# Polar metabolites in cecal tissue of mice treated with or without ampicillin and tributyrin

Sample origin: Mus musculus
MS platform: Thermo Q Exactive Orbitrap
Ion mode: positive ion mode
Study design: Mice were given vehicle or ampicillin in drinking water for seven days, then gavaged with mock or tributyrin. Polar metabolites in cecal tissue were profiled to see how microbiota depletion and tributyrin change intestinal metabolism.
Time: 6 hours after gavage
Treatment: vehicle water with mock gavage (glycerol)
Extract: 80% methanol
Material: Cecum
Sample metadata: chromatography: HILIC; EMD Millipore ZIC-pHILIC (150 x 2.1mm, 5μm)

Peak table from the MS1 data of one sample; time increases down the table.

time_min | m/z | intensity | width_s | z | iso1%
1.90 | 827.592 | 1.1e5 | 7 | - | -
1.90 | 808.586 | 1.0e5 | 7 | - | -
1.90 | 715.490 | 1.0e5 | 6 | - | -
1.90 | 823.493 | 9.1e4 | 7 | - | -
1.90 | 751.528 | 7.9e4 | 7 | - | -
1.93 | 339.289 | 5.4e5 | 18 | 1 | 24
1.93 | 387.289 | 1.8e5 | 15 | 1 | 31
1.93 | 363.289 | 9.2e4 | 13 | 1 | 24
1.93 | 788.544 | 4.8e5 | 13 | 1 | 51
1.93 | 834.528 | 4.0e5 | 9 | 1 | 43
1.93 | 783.495 | 3.1e5 | 7 | 1 | 41
1.93 | 858.527 | 2.7e5 | 11 | 1 | 59
1.93 | 825.506 | 2.6e5 | 9 | - | -
1.93 | 813.578 | 2.6e5 | 9 | - | -
1.93 | 775.544 | 2.3e5 | 7 | - | -
1.93 | 785.511 | 2.2e5 | 7 | - | -
1.93 | 786.565 | 2.0e5 | 9 | - | -
1.93 | 773.529 | 1.9e5 | 9 | - | -
1.93 | 817.501 | 1.6e5 | 9 | - | -
1.93 | 845.531 | 1.6e5 | 11 | - | -
1.93 | 841.500 | 1.5e5 | 9 | - | -
1.93 | 799.490 | 1.5e5 | 9 | - | -
1.93 | 795.517 | 1.5e5 | 7 | - | -
1.93 | 784.550 | 1.4e5 | 7 | - | -
1.96 | 335.258 | 1.1e5 | 18 | 1 | 26
1.96 | 359.258 | 7.3e4 | 15 | - | -
1.96 | 72.975 | 3.6e4 | 7 | - | -
1.96 | 764.547 | 4.4e5 | 9 | - | -
1.96 | 790.561 | 3.8e5 | 11 | 1 | 46
1.96 | 754.618 | 3.2e5 | 11 | - | -
1.96 | 714.584 | 2.8e5 | 5 | - | -
1.96 | 771.516 | 2.8e5 | 11 | 1 | 43
1.96 | 742.617 | 2.7e5 | 7 | - | -
1.96 | 591.534 | 2.1e5 | 7 | - | -
1.99 | 284.189 | 5.9e4 | 11 | - | -
1.99 | 792.580 | 4.8e5 | 9 | - | -
2.02 | 702.214 | 5.8e5 | 11 | 1 | 44
2.02 | 758.221 | 5.8e5 | 11 | 1 | 76
2.02 | 782.612 | 5.3e5 | 11 | - | -
2.02 | 677.533 | 5.2e5 | 11 | - | -
2.02 | 628.195 | 4.8e5 | 9 | - | -
2.02 | 728.566 | 4.7e5 | 7 | - | -
2.02 | 827.640 | 4.1e5 | 11 | - | -
2.02 | 672.504 | 4.1e5 | 11 | 1 | 64
2.02 | 684.202 | 3.9e5 | 11 | - | -
2.02 | 767.619 | 3.7e5 | 11 | - | -
2.02 | 855.672 | 3.5e5 | 11 | - | -
2.02 | 557.287 | 3.3e5 | 13 | - | -
2.02 | 795.619 | 2.5e5 | 7 | - | -
2.05 | 259.169 | 1.7e5 | 13 | - | -
2.05 | 279.159 | 8.3e4 | 14 | - | -
2.05 | 221.117 | 6.8e4 | 13 | - | -
2.05 | 371.101 | 4.4e4 | 7 | - | -
2.05 | 828.654 | 5.7e5 | 11 | - | -
2.05 | 780.634 | 5.5e5 | 14 | - | -
2.05 | 865.692 | 5.4e5 | 13 | 1 | 68
2.05 | 843.706 | 5.3e5 | 9 | - | -
2.05 | 778.619 | 5.2e5 | 9 | - | -
2.05 | 656.507 | 5.1e5 | 11 | - | -
2.05 | 680.509 | 5.0e5 | 7 | - | -
2.05 | 768.631 | 4.9e5 | 14 | 1 | 56
2.05 | 531.405 | 4.9e5 | 11 | - | -
2.05 | 603.463 | 4.8e5 | 9 | - | -
2.05 | 781.637 | 4.8e5 | 11 | - | -
2.05 | 611.468 | 4.8e5 | 9 | - | -
2.05 | 581.243 | 4.7e5 | 12 | - | -
2.05 | 597.488 | 4.6e5 | 13 | - | -
2.05 | 505.352 | 4.5e5 | 12 | - | -
2.05 | 766.655 | 4.3e5 | 7 | - | -
2.05 | 756.594 | 4.3e5 | 12 | - | -
2.05 | 826.636 | 4.2e5 | 16 | - | -
2.05 | 766.616 | 4.2e5 | 11 | - | -
2.05 | 757.599 | 4.2e5 | 7 | - | -
2.05 | 808.629 | 4.1e5 | 7 | - | -
2.05 | 839.676 | 4.1e5 | 11 | - | -
2.05 | 752.636 | 4.0e5 | 9 | - | -
2.05 | 666.566 | 4.0e5 | 13 | - | -
2.05 | 828.617 | 4.0e5 | 13 | - | -
2.05 | 692.582 | 3.7e5 | 7 | - | -
2.05 | 850.711 | 3.7e5 | 9 | - | -
2.05 | 554.176 | 3.7e5 | 9 | - | -
2.05 | 755.557 | 3.5e5 | 9 | - | -
2.05 | 808.665 | 3.3e5 | 13 | - | -
2.05 | 832.240 | 3.2e5 | 7 | - | -
2.05 | 806.650 | 3.1e5 | 13 | - | -
2.05 | 598.505 | 3.0e5 | 7 | - | -
2.05 | 737.575 | 3.0e5 | 9 | - | -
2.05 | 792.632 | 2.8e5 | 9 | - | -
2.08 | 313.274 | 5.8e5 | 11 | 1 | 19
2.08 | 149.023 | 5.2e5 | 12 | 1 | 7
2.08 | 277.180 | 3.2e5 | 13 | 1 | 18
2.08 | 399.251 | 2.9e5 | 11 | 1 | 15
2.08 | 135.080 | 2.5e5 | 7 | - | -
2.08 | 433.285 | 2.4e5 | 11 | 1 | 29
2.08 | 311.258 | 1.4e5 | 18 | 1 | 21
2.08 | 263.237 | 1.1e5 | 18 | - | -
2.08 | 363.305 | 1.1e5 | 11 | 1 | 35
2.08 | 307.263 | 1.0e5 | 14 | - | -
2.08 | 367.336 | 9.9e4 | 11 | - | -
2.08 | 428.338 | 9.6e4 | 11 | - | -
2.08 | 365.321 | 9.0e4 | 12 | - | -
2.08 | 419.316 | 7.7e4 | 12 | - | -
2.08 | 424.364 | 7.6e4 | 14 | - | -
2.08 | 336.311 | 6.0e4 | 18 | - | -
2.08 | 300.199 | 6.0e4 | 9 | - | -
2.08 | 301.216 | 5.8e4 | 19 | - | -
2.08 | 71.086 | 5.6e4 | 16 | - | -
2.08 | 371.316 | 5.6e4 | 11 | - | -
2.08 | 285.243 | 5.4e4 | 11 | - | -
2.08 | 263.128 | 5.3e4 | 16 | - | -
2.08 | 151.112 | 4.9e4 | 7 | - | -
2.08 | 165.127 | 4.5e4 | 9 | - | -
2.08 | 421.317 | 4.4e4 | 11 | - | -
2.08 | 127.112 | 4.3e4 | 16 | - | -
2.08 | 245.175 | 4.3e4 | 11 | - | -
2.08 | 407.316 | 4.1e4 | 7 | - | -
2.08 | 436.282 | 4.0e4 | 9 | - | -
2.08 | 183.138 | 4.0e4 | 7 | - | -
2.08 | 366.323 | 4.0e4 | 12 | - | -
2.08 | 72.044 | 3.9e4 | 18 | - | -
2.08 | 211.133 | 3.7e4 | 9 | - | -
2.08 | 364.342 | 3.7e4 | 14 | - | -
2.08 | 422.384 | 3.6e4 | 7 | - | -
2.08 | 137.133 | 3.6e4 | 7 | - | -
2.08 | 608.473 | 5.9e5 | 12 | - | -
2.08 | 674.538 | 5.6e5 | 11 | - | -
2.08 | 646.613 | 5.6e5 | 9 | - | -
2.08 | 825.697 | 5.5e5 | 11 | - | -
2.08 | 563.467 | 5.3e5 | 12 | - | -
2.08 | 505.390 | 5.3e5 | 12 | - | -
2.08 | 627.462 | 5.1e5 | 12 | - | -
2.08 | 536.504 | 5.1e5 | 7 | - | -
2.08 | 739.590 | 5.0e5 | 11 | - | -
2.08 | 726.620 | 4.9e5 | 11 | - | -
2.08 | 740.639 | 4.8e5 | 9 | - | -
2.08 | 606.509 | 4.8e5 | 12 | - | -
2.08 | 647.487 | 4.8e5 | 11 | - | -
2.08 | 647.459 | 4.7e5 | 9 | - | -
2.08 | 849.698 | 4.7e5 | 11 | - | -
2.08 | 649.502 | 4.7e5 | 9 | - | -
2.08 | 498.289 | 4.7e5 | 11 | - | -
2.08 | 576.411 | 4.5e5 | 14 | - | -
2.08 | 836.732 | 4.5e5 | 9 | - | -
2.08 | 664.586 | 4.4e5 | 7 | - | -
2.08 | 512.416 | 4.1e5 | 14 | - | -
2.08 | 700.532 | 4.1e5 | 9 | - | -
2.08 | 736.521 | 3.8e5 | 9 | - | -
2.08 | 712.499 | 3.7e5 | 7 | - | -
2.08 | 727.587 | 3.7e5 | 11 | - | -
2.08 | 857.686 | 3.7e5 | 13 | - | -
2.08 | 860.735 | 3.7e5 | 14 | - | -
2.08 | 544.421 | 3.6e5 | 7 | - | -
2.08 | 844.650 | 3.5e5 | 9 | - | -
2.08 | 564.447 | 2.9e5 | 11 | - | -
2.08 | 509.384 | 2.7e5 | 7 | - | -
2.11 | 209.154 | 5.6e5 | 12 | 1 | 14
2.11 | 310.311 | 5.2e5 | 9 | 1 | 27
2.11 | 354.337 | 4.7e5 | 12 | 1 | 23
2.11 | 208.170 | 4.7e5 | 11 | 1 | 13
2.11 | 323.258 | 3.3e5 | 14 | - | -
2.11 | 198.185 | 2.8e5 | 12 | 1 | 18
2.11 | 191.143 | 2.8e5 | 11 | 1 | 15
2.11 | 341.305 | 2.5e5 | 9 | 1 | 18
2.11 | 95.085 | 2.5e5 | 12 | - | -
2.11 | 173.133 | 2.4e5 | 12 | 1 | 18
2.11 | 227.128 | 2.3e5 | 16 | 1 | 12
2.11 | 200.165 | 2.0e5 | 12 | 1 | 17
2.11 | 358.295 | 2.0e5 | 14 | 1 | 20
2.11 | 366.373 | 2.0e5 | 7 | - | -
2.11 | 209.177 | 1.9e5 | 11 | - | -
2.11 | 383.331 | 1.7e5 | 9 | 1 | 21
2.11 | 57.069 | 1.7e5 | 12 | - | -
2.11 | 81.070 | 1.6e5 | 11 | - | -
2.11 | 205.086 | 1.4e5 | 14 | - | -
2.11 | 309.242 | 1.4e5 | 16 | - | -
2.11 | 163.148 | 1.4e5 | 12 | - | -
2.11 | 120.089 | 1.3e5 | 7 | - | -
2.11 | 198.149 | 1.3e5 | 12 | - | -
2.11 | 254.211 | 1.1e5 | 11 | - | -
2.11 | 334.311 | 1.1e5 | 12 | - | -
2.11 | 355.369 | 1.1e5 | 9 | - | -
2.11 | 123.117 | 9.8e4 | 41 | - | -
2.11 | 328.321 | 9.3e4 | 9 | - | -
2.11 | 383.316 | 9.3e4 | 11 | - | -
2.11 | 381.315 | 9.2e4 | 7 | - | -
2.11 | 170.154 | 9.1e4 | 11 | - | -
2.11 | 397.295 | 8.9e4 | 16 | - | -
2.11 | 193.159 | 8.5e4 | 11 | - | -
2.11 | 227.164 | 7.8e4 | 16 | - | -
2.11 | 256.227 | 7.5e4 | 9 | - | -
2.11 | 57.070 | 7.1e4 | 14 | - | -
2.11 | 181.159 | 7.0e4 | 12 | - | -
2.11 | 135.117 | 6.9e4 | 16 | - | -
2.11 | 147.117 | 6.6e4 | 11 | - | -
2.11 | 125.096 | 6.6e4 | 18 | - | -
2.11 | 272.222 | 6.6e4 | 9 | - | -
2.11 | 149.133 | 6.5e4 | 14 | - | -
2.11 | 67.054 | 6.4e4 | 7 | - | -
2.11 | 360.181 | 6.0e4 | 14 | - | -
2.11 | 427.358 | 5.1e4 | 7 | - | -
